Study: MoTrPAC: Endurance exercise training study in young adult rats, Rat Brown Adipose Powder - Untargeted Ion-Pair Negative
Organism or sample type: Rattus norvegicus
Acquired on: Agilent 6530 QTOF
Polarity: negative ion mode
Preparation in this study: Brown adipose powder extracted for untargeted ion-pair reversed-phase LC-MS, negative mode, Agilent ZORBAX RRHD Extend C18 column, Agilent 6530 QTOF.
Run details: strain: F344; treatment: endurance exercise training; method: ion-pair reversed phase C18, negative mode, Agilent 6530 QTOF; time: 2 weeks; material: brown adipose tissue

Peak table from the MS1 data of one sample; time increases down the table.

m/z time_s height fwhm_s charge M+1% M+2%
414.226 946 1.1e4 6 1 31 -
411.252 946 1.1e4 5 1 21 -
384.312 946 5.4e3 6 1 29 -
565.288 946 4.9e3 6 1 38 -
544.281 946 4.5e3 12 - - -
706.312 946 4.0e3 6 1 46 -
387.287 946 3.9e3 7 - - -
810.599 946 3.7e3 31 1 45 -
650.265 946 3.4e3 5 - - -
735.242 946 2.7e3 6 - - -
820.220 946 2.4e3 4 - - -
802.597 946 2.4e3 5 1 71 -
540.366 947 6.1e3 7 1 34 -
852.612 947 6.0e3 4 1 69 -
805.441 947 2.6e3 6 - - -
791.290 947 2.4e3 6 - - -
1095.217 948 1.2e4 8 1 32 14
1108.714 948 1.1e4 5 1 62 26
1180.195 948 9.4e3 8 1 33 12
667.356 948 7.2e3 7 1 42 -
664.382 948 6.8e3 6 1 34 -
1193.694 948 6.5e3 5 1 60 31
508.338 948 2.5e3 4 1 41 -
415.307 950 9.4e3 6 1 34 -
974.385 951 9.1e3 6 1 44 17
1059.360 951 4.7e3 5 1 43 -
613.337 951 3.9e3 5 1 34 -
1144.339 951 3.1e3 5 1 44 -
741.809 952 1.3e4 22 - - -
566.380 952 3.2e3 9 1 33 -
651.079 952 2.6e3 22 - - -
602.349 953 9.2e3 5 1 46 -
610.373 953 7.6e3 7 1 57 20
596.356 953 3.4e3 6 1 58 26
715.416 954 9.7e3 6 1 42 11
231.943 954 5.5e3 23 - - -
755.446 954 4.3e3 6 1 40 -
712.439 954 3.9e3 6 1 47 -
450.299 954 3.4e3 5 - - -
701.399 954 3.2e3 6 1 43 -
1054.350 955 5.9e3 6 1 60 28
250.145 955 5.3e3 5 - - -
800.393 955 2.6e3 5 1 58 -
491.321 955 2.5e3 11 - - -
744.288 956 1.0e4 4 1 31 -
387.252 956 8.2e3 6 1 23 -
390.226 956 8.2e3 5 1 25 -
829.264 956 6.5e3 5 1 41 -
914.243 956 6.2e3 4 1 24 -
999.220 956 6.0e3 4 1 29 -
1084.200 956 3.8e3 5 - - -
205.083 956 3.1e3 5 - - -
1169.173 956 2.5e3 4 - - -
820.219 957 1.1e4 4 1 30 -
905.198 957 9.4e3 4 - - -
990.175 957 7.2e3 4 - - -
486.381 957 7.2e3 7 1 42 -
489.356 957 6.0e3 6 1 20 -
970.671 957 5.4e3 3 1 53 -
571.355 957 3.3e3 6 - - -
961.627 958 8.6e3 5 1 58 -
543.307 958 6.7e3 6 - - -
828.612 958 5.8e3 10 1 66 -
1075.714 958 5.5e3 6 1 56 -
983.608 958 3.8e3 4 1 50 -
1097.696 958 2.8e3 4 1 56 -
1088.651 959 1.3e4 5 1 65 20
1173.628 959 7.0e3 5 1 51 21
500.263 959 5.4e3 9 1 28 -
647.292 959 3.4e3 6 - - -
390.310 959 3.2e3 20 - - -
644.318 959 3.2e3 7 1 36 -
415.308 960 5.1e3 6 1 23 -
835.547 960 4.0e3 7 - - -
848.549 960 3.2e3 14 - - -
1190.720 961 8.4e3 6 1 64 25
437.268 961 8.1e3 9 1 29 -
1187.744 961 5.7e3 5 1 62 37
746.384 961 5.4e3 6 1 37 -
749.360 961 5.4e3 8 1 33 -
752.333 961 4.4e3 12 - - -
834.531 961 3.8e3 13 - - -
355.265 962 1.3e4 5 1 27 -
560.335 962 2.5e3 13 - - -
506.325 964 6.5e3 6 - - -
589.382 964 3.2e3 9 - - -
1056.818 965 5.2e3 5 1 67 -
945.576 965 3.7e3 5 1 42 -
434.169 965 2.9e3 8 - - -
507.191 965 2.5e3 7 - - -
422.214 966 1.2e4 7 1 20 -
419.240 966 1.0e4 7 1 29 -
615.458 966 9.3e3 5 1 40 12
437.144 966 7.7e3 6 1 18 44
618.432 966 4.2e3 6 1 41 -
811.676 966 3.8e3 5 - - -
630.387 966 3.2e3 4 1 27 42
504.216 966 3.0e3 6 - - -
425.188 967 5.7e3 8 1 22 -
608.392 967 5.1e3 7 1 34 25
549.344 967 4.1e3 6 1 37 -
611.368 968 8.7e3 8 - - -
612.359 968 4.1e3 6 - - -
1096.221 969 5.7e3 13 1 31 -
537.489 970 8.2e3 6 1 45 14
1180.195 971 1.1e4 15 1 39 18
669.457 971 3.0e3 7 - - -
1095.217 972 1.3e4 16 - - -
413.267 972 1.0e4 6 1 32 -
854.629 972 8.8e3 5 1 49 18
685.520 972 3.3e3 5 1 51 -
732.453 972 2.9e3 8 - - -
612.546 972 2.7e3 7 - - -
667.490 973 9.8e3 5 1 44 -
463.160 973 9.0e3 7 1 30 43
451.204 973 8.5e3 7 1 21 -
670.464 973 8.3e3 6 1 47 -
886.612 973 4.9e3 6 1 60 -
889.590 973 4.8e3 6 1 43 22
613.526 973 3.9e3 6 - - -
533.207 973 3.6e3 6 - - -
717.505 973 2.8e3 5 1 50 -
651.448 973 2.7e3 6 1 41 -
445.255 974 1.1e4 7 1 22 -
889.723 974 5.5e3 5 1 50 -
530.233 974 3.3e3 7 - - -
611.545 975 5.1e3 8 - - -
771.479 976 4.4e3 8 1 43 -
684.346 977 3.8e3 7 - - -
549.292 978 9.9e3 6 1 30 -
634.270 978 7.7e3 6 1 25 12
804.225 978 5.6e3 7 1 34 -
1059.157 978 2.8e3 6 1 35 -
1144.134 978 2.4e3 6 - - -
719.247 979 6.7e3 6 1 28 -
578.350 979 5.4e3 6 1 34 -
889.202 979 4.7e3 6 1 26 -
974.179 979 4.3e3 6 - - -
546.316 979 3.5e3 6 - - -
373.296 980 5.4e3 5 - - -
569.358 981 6.2e3 8 - - -
351.252 981 3.9e3 4 - - -
418.299 982 3.1e3 6 - - -
566.381 982 2.6e3 9 - - -
494.323 984 3.7e3 8 - - -
651.079 984 3.3e3 64 1 31 -
445.368 985 1.0e4 6 1 33 -
708.327 985 5.9e3 6 1 38 -
793.305 985 2.7e3 6 1 37 -
391.292 985 2.5e3 7 - - -
444.315 986 4.6e3 6 1 45 17
604.367 986 4.1e3 7 - - -
443.249 986 2.9e3 7 - - -
506.243 986 2.7e3 6 1 52 -
389.267 987 6.2e3 7 1 27 -
854.300 987 3.7e3 8 1 39 -
467.287 987 3.5e3 7 - - -
1024.255 987 2.5e3 8 1 32 -
596.393 988 9.7e3 8 1 37 -
392.241 988 7.5e3 6 1 25 -
386.328 988 7.1e3 4 1 28 -
684.345 988 4.5e3 8 1 36 -
390.311 988 3.7e3 38 - - -
939.278 988 3.6e3 7 1 31 -
769.322 989 2.8e3 7 1 44 -
357.280 991 6.1e3 8 1 30 -
354.226 992 5.7e3 5 - - -
351.252 992 5.1e3 6 - - -
466.328 992 3.0e3 6 - - -
445.368 996 6.5e3 6 - - -
748.487 996 3.1e3 12 1 53 -
851.540 997 1.0e4 28 1 41 -
571.373 997 5.7e3 9 1 40 -
848.561 997 3.3e3 20 - - -
568.397 997 2.8e3 9 - - -
572.312 1000 4.2e3 7 - - -
492.319 1000 3.6e3 27 - - -
313.169 1000 2.5e3 66 - - -
417.322 1005 1.1e4 7 1 27 -
848.520 1006 3.3e3 7 - - -
415.322 1008 2.7e3 8 - - -
333.280 1009 1.2e4 6 1 22 -
544.280 1009 5.5e3 80 - - -
636.336 1011 1.2e4 6 1 37 -
721.314 1011 7.6e3 6 1 33 -
806.291 1011 6.3e3 6 1 41 -
891.269 1011 5.6e3 6 1 28 -
976.246 1011 4.6e3 6 1 36 -
1061.223 1011 3.3e3 6 1 36 -
843.573 1014 4.4e3 14 - - -
484.277 1015 4.0e3 10 1 26 -
662.352 1015 2.5e3 8 1 61 -
613.383 1016 1.0e4 7 - - -
577.374 1016 8.6e3 7 1 43 12
610.408 1017 4.0e3 7 1 45 -
793.578 1018 2.6e3 5 1 50 -
359.296 1022 6.1e3 5 - - -
463.288 1023 1.1e4 7 1 31 -
453.219 1023 8.5e3 9 1 21 -
945.490 1023 5.1e3 7 - - -
1029.874 1023 4.3e3 10 1 91 42
671.521 1024 1.2e4 6 1 48 -
447.270 1024 1.2e4 8 1 35 -
465.175 1024 9.7e3 9 1 28 38
674.494 1024 6.2e3 7 1 53 -
613.560 1024 6.2e3 9 1 48 -
895.771 1024 5.9e3 6 1 70 -
1011.858 1024 4.6e3 13 1 72 47
535.222 1024 3.9e3 7 - - -
532.248 1024 3.8e3 8 1 33 -
983.816 1025 3.7e3 9 1 70 -
593.551 1028 8.3e3 4 1 44 -
572.312 1028 3.7e3 9 - - -
615.534 1029 7.1e3 4 1 43 -
977.913 1030 9.3e3 7 1 90 49
605.406 1030 5.0e3 7 1 48 -
619.568 1030 4.1e3 5 1 36 -
641.551 1030 3.7e3 6 - - -
668.403 1031 7.7e3 6 1 42 -
476.263 1031 2.7e3 7 - - -
491.191 1031 2.6e3 6 - - -
780.558 1033 3.1e3 18 - - -
505.337 1033 2.4e3 8 - - -
409.311 1035 9.4e3 7 1 29 -
833.529 1035 2.7e3 9 - - -
945.490 1036 7.4e3 7 1 52 17
1030.466 1036 4.2e3 6 1 54 -
794.580 1036 2.7e3 9 - - -
446.331 1038 6.2e3 6 1 26 -
684.396 1039 6.1e3 7 1 43 -
621.401 1039 4.9e3 6 1 42 -
373.311 1039 2.5e3 6 - - -
472.347 1042 1.0e4 7 1 33 -
477.305 1042 3.0e3 8 1 42 -
703.595 1048 2.4e3 28 - - -
